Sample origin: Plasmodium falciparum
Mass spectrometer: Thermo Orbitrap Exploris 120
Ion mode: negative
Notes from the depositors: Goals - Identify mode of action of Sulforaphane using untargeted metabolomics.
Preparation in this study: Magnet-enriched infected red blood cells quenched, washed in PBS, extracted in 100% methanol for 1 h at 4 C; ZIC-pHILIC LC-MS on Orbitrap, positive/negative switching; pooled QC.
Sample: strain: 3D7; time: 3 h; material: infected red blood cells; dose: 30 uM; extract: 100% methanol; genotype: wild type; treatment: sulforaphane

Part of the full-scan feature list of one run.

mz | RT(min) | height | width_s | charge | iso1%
454.231 | 3.38 | 4.6e5 | 3 | - | -
287.150 | 3.38 | 4.0e5 | 4 | - | -
391.209 | 3.38 | 4.0e5 | 3 | - | -
311.186 | 3.38 | 4.0e5 | 4 | - | -
240.088 | 3.38 | 3.5e5 | 4 | - | -
315.181 | 3.38 | 3.4e5 | 4 | - | -
464.302 | 3.38 | 3.3e5 | 5 | - | -
229.144 | 3.38 | 3.2e5 | 4 | - | -
227.129 | 3.38 | 3.2e5 | 5 | - | -
301.166 | 3.38 | 3.0e5 | 4 | - | -
408.225 | 3.38 | 2.9e5 | 4 | - | -
273.134 | 3.38 | 2.7e5 | 5 | - | -
257.176 | 3.38 | 2.7e5 | 5 | - | -
625.320 | 3.38 | 2.6e5 | 4 | - | -
199.098 | 3.38 | 2.5e5 | 5 | - | -
639.344 | 3.38 | 2.4e5 | 6 | 1 | 39
157.087 | 3.38 | 2.4e5 | 6 | - | -
259.119 | 3.38 | 2.3e5 | 5 | - | -
215.092 | 3.38 | 2.3e5 | 5 | - | -
187.097 | 3.38 | 2.3e5 | 7 | - | -
213.113 | 3.38 | 2.2e5 | 5 | - | -
413.240 | 3.38 | 2.2e5 | 4 | - | -
227.092 | 3.38 | 2.0e5 | 5 | - | -
99.009 | 3.38 | 2.0e5 | 4 | - | -
285.134 | 3.38 | 2.0e5 | 5 | - | -
243.124 | 3.38 | 2.0e5 | 5 | - | -
394.209 | 3.38 | 1.9e5 | 4 | - | -
159.066 | 3.38 | 1.8e5 | 4 | - | -
213.077 | 3.38 | 1.8e5 | 5 | - | -
271.119 | 3.38 | 1.8e5 | 4 | - | -
257.103 | 3.38 | 1.8e5 | 3 | - | -
564.315 | 3.38 | 1.8e5 | 4 | - | -
241.108 | 3.38 | 1.7e5 | 5 | - | -
134.061 | 3.38 | 1.6e5 | 4 | - | -
215.129 | 3.38 | 1.5e5 | 9 | - | -
169.087 | 3.38 | 1.4e5 | 5 | - | -
217.108 | 3.38 | 1.4e5 | 6 | - | -
196.061 | 3.38 | 1.4e5 | 12 | - | -
81.059 | 3.38 | 1.4e5 | 5 | - | -
245.103 | 3.38 | 1.3e5 | 5 | - | -
315.145 | 3.38 | 1.3e5 | 7 | - | -
301.129 | 3.38 | 1.3e5 | 4 | - | -
327.181 | 3.38 | 1.3e5 | 6 | - | -
601.323 | 3.38 | 1.2e5 | 4 | - | -
257.151 | 3.38 | 1.2e5 | 5 | - | -
255.124 | 3.38 | 1.2e5 | 11 | - | -
299.150 | 3.38 | 1.2e5 | 5 | - | -
225.124 | 3.38 | 1.1e5 | 31 | - | -
247.119 | 3.38 | 1.1e5 | 5 | - | -
675.488 | 3.38 | 1.0e5 | 8 | - | -
211.098 | 3.38 | 1.0e5 | 5 | - | -
717.484 | 3.38 | 1.0e5 | 9 | - | -
231.087 | 3.38 | 7.7e4 | 9 | - | -
283.155 | 3.40 | 2.8e5 | 4 | - | -
547.317 | 3.40 | 2.7e5 | 5 | - | -
591.344 | 3.40 | 2.4e5 | 5 | - | -
269.139 | 3.40 | 2.0e5 | 5 | - | -
688.331 | 3.40 | 1.9e5 | 4 | - | -
226.108 | 3.40 | 1.6e5 | 6 | - | -
180.067 | 3.40 | 1.4e5 | 4 | - | -
187.061 | 3.40 | 1.4e5 | 20 | - | -
170.082 | 3.40 | 1.4e5 | 24 | - | -
143.071 | 3.40 | 1.3e5 | 9 | - | -
589.328 | 3.40 | 1.2e5 | 4 | - | -
243.087 | 3.40 | 1.1e5 | 8 | - | -
125.900 | 3.40 | 1.0e5 | 9 | - | -
257.140 | 3.40 | 1.0e5 | 14 | - | -
93.020 | 3.40 | 8.9e4 | 26 | - | -
229.072 | 3.40 | 7.0e4 | 5 | - | -
695.508 | 3.41 | 2.8e5 | 9 | 1 | 49
438.236 | 3.41 | 2.1e5 | 6 | - | -
417.199 | 3.41 | 1.1e5 | 8 | - | -
84.009 | 3.41 | 8.3e4 | 100 | - | -
143.916 | 3.43 | 1.6e5 | 16 | - | -
116.929 | 3.43 | 1.5e5 | 14 | - | -
267.114 | 3.46 | 8.9e4 | 36 | - | -
798.537 | 3.46 | 7.3e4 | 14 | - | -
635.526 | 3.46 | 6.8e4 | 53 | - | -
224.166 | 3.46 | 6.8e4 | 15 | - | -
310.130 | 3.47 | 1.1e5 | 26 | - | -
739.512 | 3.50 | 6.2e5 | 56 | - | -
225.168 | 3.50 | 8.2e4 | 12 | - | -
165.019 | 3.50 | 7.3e4 | 39 | - | -
306.077 | 3.52 | 1.3e5 | 38 | - | -
255.242 | 3.52 | 8.5e4 | 42 | - | -
281.258 | 3.52 | 7.0e4 | 14 | - | -
686.509 | 3.52 | 6.5e4 | 44 | - | -
96.970 | 3.53 | 1.1e5 | 63 | - | -
724.500 | 3.53 | 6.8e4 | 38 | - | -
164.035 | 3.55 | 1.4e5 | 51 | - | -
139.007 | 3.55 | 6.3e4 | 36 | - | -
116.072 | 3.56 | 8.5e4 | 121 | - | -
91.040 | 3.56 | 7.0e4 | 74 | - | -
638.545 | 3.58 | 8.7e4 | 62 | - | -
359.125 | 3.58 | 6.9e4 | 14 | - | -
820.520 | 3.58 | 6.3e4 | 60 | - | -
85.029 | 3.59 | 9.0e4 | 66 | - | -
93.020 | 3.59 | 8.3e4 | 8 | - | -
286.226 | 3.59 | 7.2e4 | 40 | - | -
169.098 | 3.61 | 1.7e5 | 49 | - | -
190.054 | 3.64 | 1.4e5 | 28 | - | -
96.009 | 3.64 | 1.2e5 | 145 | - | -
897.606 | 3.64 | 7.7e4 | 50 | - | -
187.007 | 3.65 | 3.7e5 | 38 | - | -
101.024 | 3.65 | 1.2e5 | 143 | - | -
377.135 | 3.65 | 7.7e4 | 29 | - | -
136.040 | 3.67 | 1.7e5 | 48 | - | -
283.256 | 3.70 | 1.5e5 | 8 | - | -
102.056 | 3.70 | 1.1e5 | 136 | - | -
565.540 | 3.70 | 8.7e4 | 54 | - | -
93.020 | 3.72 | 6.6e4 | 8 | - | -
143.035 | 3.75 | 7.2e4 | 66 | - | -
689.621 | 3.78 | 7.7e4 | 82 | - | -
113.024 | 3.78 | 6.3e4 | 34 | - | -
371.066 | 3.81 | 8.2e4 | 11 | - | -
130.087 | 3.81 | 8.2e4 | 122 | - | -
820.623 | 3.81 | 8.0e4 | 65 | - | -
93.020 | 3.84 | 6.8e4 | 5 | - | -
74.025 | 3.87 | 1.1e5 | 83 | - | -
612.529 | 3.87 | 9.3e4 | 63 | - | -
393.769 | 3.88 | 7.2e4 | 12 | - | -
105.936 | 3.90 | 1.0e5 | 66 | - | -
82.505 | 3.90 | 9.0e4 | 92 | - | -
123.902 | 3.93 | 3.6e5 | 69 | - | -
93.020 | 3.93 | 7.3e4 | 9 | - | -
592.568 | 3.96 | 8.7e4 | 58 | - | -
281.239 | 3.96 | 8.6e4 | 95 | - | -
255.224 | 3.96 | 7.5e4 | 35 | - | -
611.490 | 3.96 | 6.6e4 | 73 | - | -
469.340 | 3.97 | 9.7e4 | 34 | - | -
640.561 | 3.97 | 7.5e4 | 91 | - | -
283.256 | 3.99 | 1.7e5 | 12 | - | -
633.602 | 4.02 | 6.4e4 | 73 | - | -
806.591 | 4.02 | 6.4e4 | 53 | - | -
753.564 | 4.04 | 7.4e4 | 59 | - | -
134.865 | 4.04 | 6.4e4 | 68 | - | -
283.256 | 4.07 | 1.7e5 | 5 | - | -
281.240 | 4.07 | 1.2e5 | 6 | - | -
103.040 | 4.07 | 1.0e5 | 46 | - | -
255.226 | 4.07 | 7.8e4 | 14 | - | -
93.001 | 4.07 | 7.1e4 | 57 | - | -
125.900 | 4.08 | 1.4e5 | 69 | - | -
128.035 | 4.10 | 1.2e5 | 132 | - | -
793.561 | 4.11 | 2.2e5 | 87 | - | -
353.049 | 4.11 | 1.3e5 | 34 | - | -
727.548 | 4.11 | 6.5e4 | 102 | - | -
281.259 | 4.13 | 8.0e4 | 47 | - | -
255.242 | 4.13 | 7.9e4 | 17 | - | -
93.020 | 4.13 | 7.5e4 | 18 | - | -
283.256 | 4.16 | 1.6e5 | 5 | - | -
132.868 | 4.17 | 1.4e5 | 56 | - | -
688.524 | 4.17 | 6.4e4 | 59 | - | -
295.264 | 4.19 | 7.1e4 | 120 | - | -
701.533 | 4.20 | 1.0e5 | 74 | - | -
667.543 | 4.20 | 9.4e4 | 72 | - | -
660.630 | 4.20 | 6.6e4 | 88 | - | -
283.256 | 4.22 | 1.6e5 | 4 | - | -
621.602 | 4.22 | 1.5e5 | 80 | - | -
632.599 | 4.22 | 1.1e5 | 87 | - | -
121.041 | 4.22 | 6.5e4 | 76 | - | -
792.558 | 4.23 | 4.5e5 | 138 | - | -
639.558 | 4.25 | 2.2e5 | 56 | - | -
758.571 | 4.25 | 9.4e4 | 110 | - | -
71.847 | 4.26 | 1.4e5 | 84 | - | -
689.536 | 4.26 | 6.8e4 | 65 | - | -
281.241 | 4.33 | 8.9e4 | 16 | - | -
283.256 | 4.34 | 1.6e5 | 10 | - | -
138.056 | 4.34 | 1.1e5 | 27 | - | -
255.226 | 4.34 | 6.8e4 | 25 | - | -
1033.748 | 4.39 | 9.3e4 | 70 | - | -
700.529 | 4.40 | 2.2e5 | 160 | - | -
281.259 | 4.40 | 6.3e4 | 15 | - | -
769.559 | 4.42 | 2.0e5 | 133 | - | -
984.736 | 4.42 | 1.6e5 | 92 | - | -
620.599 | 4.46 | 3.3e5 | 83 | - | -
731.543 | 4.46 | 1.7e5 | 108 | - | -
1036.767 | 4.46 | 8.1e4 | 75 | - | -
255.224 | 4.48 | 7.4e4 | 62 | - | -
768.556 | 4.51 | 4.0e5 | 156 | - | -
1035.763 | 4.51 | 1.3e5 | 70 | - | -
1007.732 | 4.52 | 1.1e5 | 80 | - | -
93.020 | 4.52 | 6.4e4 | 5 | - | -
130.051 | 4.54 | 8.5e4 | 84 | - | -
295.182 | 4.54 | 8.1e4 | 46 | - | -
985.748 | 4.55 | 6.8e5 | 89 | - | -
283.256 | 4.55 | 1.3e5 | 10 | - | -
1011.763 | 4.57 | 6.9e5 | 92 | - | -
778.577 | 4.57 | 3.9e5 | 106 | 1 | 52
1009.748 | 4.57 | 2.9e5 | 91 | 1 | 66
983.732 | 4.57 | 2.5e5 | 84 | - | -
997.748 | 4.57 | 6.2e4 | 66 | - | -
1037.779 | 4.58 | 1.7e5 | 85 | - | -
709.610 | 4.58 | 8.2e4 | 32 | - | -
829.608 | 4.58 | 7.5e4 | 55 | - | -
1008.736 | 4.58 | 7.5e4 | 90 | - | -
730.540 | 4.60 | 3.7e5 | 112 | - | -
999.763 | 4.60 | 8.0e4 | 65 | - | -
650.636 | 4.62 | 8.6e4 | 28 | - | -
986.752 | 4.65 | 4.0e5 | 90 | - | -
634.615 | 4.68 | 7.2e4 | 80 | - | -
